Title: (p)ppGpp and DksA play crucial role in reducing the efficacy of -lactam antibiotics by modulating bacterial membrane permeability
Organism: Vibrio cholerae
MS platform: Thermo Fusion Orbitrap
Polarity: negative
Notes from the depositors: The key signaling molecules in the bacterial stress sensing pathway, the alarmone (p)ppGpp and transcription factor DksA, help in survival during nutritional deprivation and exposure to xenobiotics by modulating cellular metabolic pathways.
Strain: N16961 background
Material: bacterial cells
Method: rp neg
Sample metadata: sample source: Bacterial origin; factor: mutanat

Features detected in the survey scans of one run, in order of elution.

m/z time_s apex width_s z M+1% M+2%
138.9067 60 4.6e3 14 - - -
198.9409 60 4.4e3 16 - - -
239.9876 62 2.5e4 9 - - -
90.9927 62 1.3e4 28 - - -
232.9319 62 1.2e4 51 - - -
421.9458 62 1.2e4 9 - - -
345.0108 62 1.0e4 11 - - -
261.8133 62 9.3e3 19 - - -
422.9543 62 7.9e3 7 - - -
181.8387 62 5.6e3 12 - - -
138.8901 62 5.5e3 39 - - -
171.1026 62 4.7e3 12 - - -
128.8779 62 4.1e3 18 - - -
68.9956 63 3.0e4 11 - - -
180.8996 63 2.5e4 27 - - -
482.1871 63 1.9e4 9 - - -
245.1144 63 1.9e4 9 - - -
241.8922 63 1.7e4 30 - - -
136.9097 63 1.6e4 28 - - -
187.8736 63 1.3e4 32 - - -
339.9924 63 1.3e4 67 - - -
253.8270 63 1.2e4 27 - - -
256.8221 63 1.2e4 21 - - -
182.9000 63 9.9e3 25 - - -
90.9953 63 9.6e3 30 - - -
219.0511 63 8.6e3 12 - - -
148.9496 63 8.1e3 46 - - -
146.9611 63 7.0e3 23 - - -
297.0706 63 6.7e3 18 - - -
237.8978 63 5.4e3 21 - - -
248.8872 63 4.3e3 12 - - -
135.9018 65 2.5e4 83 - - -
227.8944 65 2.5e4 83 - - -
482.1023 65 2.3e4 9 - - -
164.9272 65 2.1e4 28 - - -
260.9943 65 1.7e4 7 - - -
337.0556 65 1.1e4 7 - - -
136.8628 65 9.2e3 14 - - -
262.0021 65 8.1e3 7 - - -
391.9005 65 6.9e3 60 - - -
306.9998 65 6.8e3 7 - - -
490.8175 65 6.6e3 50 - - -
342.8251 65 6.5e3 81 - - -
288.0840 65 6.4e3 11 - - -
309.8797 65 5.7e3 69 - - -
149.0243 65 5.5e3 48 - - -
166.9961 65 5.5e3 9 - - -
138.8914 65 4.2e3 16 - - -
146.0821 67 1.9e4 9 - - -
221.9469 67 1.8e4 51 - - -
348.8593 67 1.4e4 74 - - -
165.0226 67 1.4e4 11 - - -
242.0784 67 1.2e4 11 - - -
187.1088 67 6.2e3 9 - - -
181.9472 67 5.1e3 87 - - -
134.0471 69 3.6e4 60 - - -
369.0219 69 3.0e4 11 - - -
114.9339 69 2.4e4 179 - - -
371.0919 69 1.4e4 11 - - -
91.0136 69 1.1e4 12 - - -
300.0855 69 9.0e3 11 - - -
476.0143 69 9.0e3 7 - - -
434.9442 69 8.3e3 14 - - -
223.8396 69 4.7e3 18 - - -
173.1183 69 4.2e3 18 - - -
178.9490 69 3.4e3 25 - - -
709.1143 70 3.2e4 7 - - -
158.9784 70 2.8e4 23 - - -
445.9816 70 2.8e4 14 - - -
409.0517 70 2.8e4 16 - - -
431.0336 70 2.8e4 16 - - -
133.0154 70 2.8e4 7 - - -
264.0727 70 2.8e4 18 - - -
444.0329 70 2.7e4 12 - - -
186.0188 70 2.6e4 7 - - -
286.0172 70 2.1e4 7 - - -
482.0309 70 2.1e4 16 - - -
196.0476 70 1.9e4 7 - - -
430.0380 70 1.6e4 11 - - -
715.1017 70 1.5e4 7 - - -
512.9605 70 1.5e4 16 - - -
694.1032 70 1.5e4 9 - - -
151.0390 70 1.3e4 7 - - -
208.0008 70 1.3e4 7 - - -
490.9784 70 1.2e4 14 - - -
340.9703 70 1.2e4 7 - - -
420.0097 70 1.0e4 9 - - -
731.0960 70 9.7e3 7 - - -
188.0159 70 9.3e3 7 - - -
187.0724 70 8.9e3 9 - - -
472.0020 70 8.7e3 14 - - -
445.9574 70 8.4e3 7 - - -
447.9812 70 8.0e3 14 - - -
462.0250 70 7.9e3 16 - - -
348.0371 70 7.8e3 23 - - -
430.0174 70 6.9e3 11 - - -
493.9864 70 5.3e3 9 - - -
466.0149 70 5.2e3 14 - - -
540.9609 70 5.0e3 12 - - -
437.0095 70 5.0e3 16 - - -
486.9842 70 4.7e3 12 - - -
461.9632 70 4.3e3 11 - - -
299.1363 70 4.1e3 9 - - -
115.9206 72 3.4e4 34 - - -
221.0668 72 2.5e4 11 - - -
161.0454 72 2.0e4 12 - - -
363.0480 72 1.8e4 9 - - -
506.9734 72 1.6e4 7 - - -
258.9508 72 1.6e4 7 - - -
112.0168 72 1.4e4 7 - - -
461.9760 72 1.1e4 21 - - -
143.0348 72 9.4e3 48 - - -
179.0074 72 7.6e3 7 - - -
447.0287 72 7.5e3 11 - - -
460.0278 72 6.4e3 12 - - -
235.0199 72 5.7e3 7 - - -
284.0625 72 4.6e3 7 - - -
295.9733 72 4.5e3 11 - - -
232.9446 72 4.0e3 23 - - -
163.9286 72 3.1e3 12 - - -
617.2249 72 3.0e3 16 - - -
118.9267 74 1.6e4 145 - - -
91.2349 74 5.9e3 21 - - -
189.0516 74 5.8e3 7 - - -
90.7729 74 5.5e3 34 - - -
191.9314 74 5.1e3 19 - - -
127.0399 74 4.6e3 18 - - -
174.0019 76 3.6e4 9 - - -
146.9829 76 2.4e4 9 - - -
223.9181 76 1.6e4 7 - - -
283.9295 76 1.6e4 9 - - -
188.9492 76 1.4e4 7 - - -
204.9935 76 1.4e4 9 - - -
229.9525 76 1.2e4 7 - - -
301.9346 76 1.0e4 11 - - -
189.9570 76 9.4e3 7 - - -
273.9006 76 8.5e3 7 - - -
149.0455 76 8.2e3 11 - - -
171.9468 76 7.8e3 7 - - -
234.0620 77 1.9e4 16 - - -
218.9824 77 1.7e4 9 - - -
458.0698 77 1.3e4 7 - - -
358.9881 77 7.6e3 11 - - -
148.0614 77 7.4e3 205 - - -
163.0400 77 4.0e3 19 - - -
159.8937 77 3.9e3 18 - - -
328.0587 79 3.6e4 14 - - -
269.0757 79 1.2e4 14 - - -
439.0966 79 9.3e3 16 - - -
136.8629 79 9.1e3 12 - - -
102.9333 79 7.6e3 71 - - -
536.8229 79 7.0e3 53 - - -
396.0460 79 5.3e3 11 - - -
126.8808 79 4.8e3 53 - - -
338.9721 79 4.7e3 7 - - -
148.0436 81 2.6e4 9 - - -
216.0313 81 1.6e4 9 - - -
249.0552 81 1.5e4 11 - - -
700.0778 81 1.2e4 18 - - -
98.9557 81 1.1e4 133 - - -
325.0890 81 8.3e3 9 - - -
209.9354 81 4.8e3 76 - - -
361.9965 81 3.7e3 7 - - -
308.0725 83 1.9e4 12 - - -
197.8898 83 1.6e4 27 - - -
363.0351 83 1.1e4 27 - - -
166.0508 83 1.1e4 11 - - -
159.8785 83 7.2e3 46 - - -
297.8274 83 4.4e3 27 - - -
731.0067 83 4.1e3 21 - - -
291.8746 83 4.1e3 32 - - -
91.2348 83 3.9e3 25 - - -
284.9579 85 3.3e4 7 - - -
294.8922 85 2.8e4 7 - - -
267.9552 85 2.6e4 7 - - -
257.9997 85 2.3e4 7 - - -
251.9828 85 2.2e4 7 - - -
302.9240 85 2.0e4 7 - - -
269.9556 85 2.0e4 7 - - -
256.0045 85 1.8e4 7 - - -
308.9584 85 1.5e4 7 - - -
240.9241 85 1.5e4 7 - - -
286.8605 85 1.4e4 9 - - -
333.9819 85 1.3e4 7 - - -
303.9359 85 1.3e4 7 - - -
380.9401 85 1.3e4 7 - - -
181.9804 85 1.2e4 7 - - -
274.9166 85 1.2e4 7 - - -
352.9065 85 1.1e4 7 - - -
308.0989 85 1.1e4 12 - - -
236.0052 85 1.0e4 7 - - -
250.9529 85 1.0e4 9 - - -
346.8717 85 8.8e3 7 - - -
335.9427 85 8.6e3 9 - - -
257.9264 85 8.6e3 7 - - -
319.9703 85 8.1e3 7 - - -
249.8946 85 7.6e3 7 - - -
264.9003 85 6.8e3 7 - - -
232.0076 85 6.3e3 9 - - -
352.9453 85 6.3e3 7 - - -
204.9886 85 6.3e3 7 - - -
236.9994 85 6.2e3 16 - - -
143.8650 85 5.2e3 42 - - -
199.8869 85 5.2e3 25 - - -
554.8336 85 4.7e3 37 - - -
161.8756 85 4.0e3 97 - - -
144.9233 86 1.9e4 227 - - -
245.9470 86 1.5e4 19 - - -
506.9733 86 1.4e4 14 - - -
215.0174 86 1.3e4 9 - - -
153.8998 86 5.9e3 32 - - -
218.0671 86 4.4e3 9 - - -
188.8614 86 3.9e3 19 - - -
91.0142 88 1.3e4 62 - - -
452.0204 88 8.6e3 12 - - -
155.0348 88 8.5e3 9 - - -
173.0203 88 4.6e3 7 - - -
237.8976 88 3.9e3 18 - - -
168.8870 88 3.1e3 7 - - -
198.9364 90 1.7e4 39 - - -
134.8660 90 1.5e4 41 - - -
186.8976 90 6.8e3 27 - - -
286.9084 90 5.7e3 42 - - -
152.9253 90 4.4e3 9 - - -
124.0403 90 4.3e3 11 - - -
162.9824 90 4.1e3 42 - - -
155.8655 90 3.9e3 11 - - -
567.0527 90 3.8e3 14 - - -
189.8613 90 3.6e3 12 - - -
226.9093 92 1.5e4 18 - - -
156.0301 92 1.2e4 12 - - -
242.8876 92 1.2e4 85 - - -
309.8565 92 1.2e4 67 - - -
237.9304 92 1.1e4 163 - - -
243.0624 92 8.1e3 16 - - -
228.9047 92 6.8e3 18 - - -
213.8732 92 6.5e3 46 - - -
238.9317 92 6.3e3 18 - - -
361.8723 92 4.2e3 12 - - -
278.8534 92 4.2e3 48 - - -
106.9435 92 4.1e3 44 - - -
274.8589 92 3.2e3 12 - - -
352.8538 93 3.0e4 67 - - -
148.9187 93 1.6e4 76 - - -
260.9165 93 1.4e4 69 - - -
143.9353 93 1.1e4 69 - - -
261.8511 93 1.0e4 67 - - -
189.8706 93 8.6e3 51 - - -
416.8470 93 8.1e3 21 - - -
148.9389 93 7.7e3 53 - - -
320.8644 93 7.2e3 108 - - -
144.9432 93 6.7e3 39 - - -
262.9119 93 5.6e3 65 - - -
330.8995 93 4.6e3 16 - - -
274.9725 93 4.3e3 9 - - -
183.9131 93 4.3e3 9 - - -
297.9796 93 4.2e3 11 - - -
194.8556 93 4.1e3 19 - - -
370.8863 93 4.0e3 12 - - -
290.9450 93 3.4e3 7 - - -
340.9933 93 3.3e3 16 - - -
111.0086 95 3.5e4 14 - - -
257.9137 95 3.0e4 69 - - -
245.8949 95 2.6e4 12 - - -
134.8647 95 2.2e4 34 - - -
90.9930 95 1.4e4 41 - - -
420.8412 95 1.4e4 46 - - -
280.9893 95 1.3e4 12 - - -
357.9243 95 1.3e4 14 - - -
149.0454 95 9.2e3 12 - - -
173.0089 95 9.1e3 14 - - -
213.0017 95 8.5e3 14 - - -
275.9975 95 8.0e3 11 - - -
170.8331 95 7.8e3 19 - - -
141.8679 95 7.7e3 32 - - -
279.9081 95 7.6e3 12 - - -
199.9414 95 6.2e3 11 - - -
396.8912 95 5.9e3 14 - - -
307.8960 95 5.2e3 41 - - -
343.8674 95 4.6e3 27 - - -
159.8599 95 3.2e3 14 - - -
434.8592 95 3.0e3 11 - - -
221.0667 97 2.7e4 12 - - -
161.0455 97 2.4e4 14 - - -
259.0073 97 1.9e4 14 - - -
167.0210 97 1.7e4 12 - - -
216.8804 97 1.6e4 25 - - -
257.0435 97 1.6e4 11 - - -
169.0118 97 1.5e4 23 - - -
245.1144 97 1.4e4 11 - - -
209.9190 97 1.2e4 67 - - -
136.8630 97 1.1e4 14 - - -
191.8550 97 1.0e4 32 - - -
208.9317 97 9.1e3 14 - - -
284.0625 97 8.4e3 11 - - -
203.8444 97 6.4e3 37 - - -
320.8866 97 5.4e3 42 - - -
163.0400 97 5.4e3 19 - - -
159.8867 97 5.2e3 14 - - -
259.0406 97 5.2e3 7 - - -
182.9193 97 5.2e3 18 - - -
287.9416 97 4.8e3 9 - - -
177.8447 97 4.7e3 39 - - -
168.8362 97 4.5e3 11 - - -
263.9574 97 4.2e3 19 - - -
165.8439 97 4.1e3 12 - - -
291.8837 97 3.8e3 11 - - -
212.8847 97 3.4e3 9 - - -
387.1145 97 3.3e3 16 - - -
437.8314 97 3.2e3 18 - - -
194.9243 99 2.0e4 71 - - -
232.8587 99 1.0e4 28 - - -
232.0827 99 1.0e4 16 - - -
102.9486 99 1.0e4 74 - - -
231.8714 99 1.0e4 51 - - -
277.8769 99 8.0e3 60 - - -
91.0124 99 7.4e3 12 - - -
214.8925 99 5.7e3 58 - - -
117.9357 99 5.4e3 85 - - -
266.8509 99 3.7e3 30 - - -
410.8125 99 3.1e3 16 - - -
511.7923 99 3.1e3 46 - - -
267.8481 100 3.2e4 44 - - -
232.9351 100 6.6e3 55 - - -
209.9268 100 4.5e3 25 - - -
247.8849 100 4.2e3 30 - - -
173.1182 100 3.8e3 25 - - -
141.0556 100 3.2e3 12 - - -
220.8453 100 3.0e3 11 - - -
229.8743 102 3.3e4 51 - - -
145.9416 102 7.7e3 73 - - -
116.9207 102 5.8e3 50 - - -
85.0293 102 4.0e3 14 - - -
262.9290 102 3.4e3 7 - - -
92.0252 104 3.4e4 7 - - -
173.0090 104 1.8e4 14 - - -
150.9827 104 1.6e4 50 - - -
234.9563 104 1.5e4 9 - - -
173.9261 104 1.0e4 48 - - -
415.9287 104 1.0e4 9 - - -
277.9676 104 9.8e3 11 - - -
288.8770 104 9.3e3 11 - - -
282.9623 104 8.9e3 9 - - -
397.9236 104 8.8e3 7 - - -
393.9467 104 8.6e3 7 - - -
135.0503 104 8.4e3 7 - - -
302.9436 104 8.4e3 9 - - -
316.9991 104 8.3e3 7 - - -
348.9493 104 7.7e3 9 - - -
337.9125 104 6.6e3 9 - - -
292.8703 104 5.7e3 37 - - -
227.9603 104 4.5e3 7 - - -
273.1206 104 4.2e3 14 - - -
181.0367 106 3.6e4 11 - - -
220.0089 106 3.6e4 9 - - -
347.9413 106 3.5e4 11 - - -
115.9205 106 3.3e4 7 - - -
192.9898 106 2.8e4 9 - - -
287.9965 106 2.5e4 11 - - -
325.9594 106 2.5e4 11 - - -
171.0080 106 2.1e4 11 - - -
213.0129 106 2.0e4 12 - - -
335.8911 106 1.9e4 50 - - -
260.9774 106 1.8e4 11 - - -
236.9565 106 1.5e4 9 - - -
264.0740 106 1.5e4 9 - - -
272.9579 106 1.2e4 11 - - -
292.9883 106 1.2e4 9 - - -
185.9939 106 9.2e3 11 - - -
424.8183 106 8.6e3 71 - - -
178.0734 106 8.1e3 12 - - -
173.0052 106 7.6e3 12 - - -
286.0560 106 7.4e3 7 - - -
304.9440 106 7.0e3 9 - - -
269.8452 106 6.5e3 42 - - -
304.9867 106 6.4e3 7 - - -
262.9745 106 6.2e3 9 - - -
218.9926 106 5.8e3 7 - - -
370.9310 106 5.6e3 7 - - -
231.9436 106 5.3e3 25 - - -
223.9021 106 5.0e3 69 - - -
322.9404 106 5.0e3 9 - - -
254.9902 106 4.9e3 7 - - -
147.9628 106 4.6e3 58 - - -
269.9065 106 3.9e3 25 - - -
246.9265 106 3.0e3 16 - - -
275.8798 108 2.4e4 67 - - -
288.1203 108 1.4e4 12 - - -
101.9408 108 1.0e4 101 - - -
290.8741 108 7.4e3 9 - - -
342.0767 108 5.7e3 14 - - -
327.8594 108 5.1e3 44 - - -
492.8056 108 4.3e3 39 - - -
243.0988 109 3.3e4 18 1 10 -
174.8871 109 5.7e3 42 - - -
160.8926 109 4.6e3 62 - - -
177.0404 109 4.5e3 34 - - -
146.9340 109 4.3e3 34 - - -
152.9253 109 3.8e3 18 - - -
160.0614 111 2.2e4 11 - - -
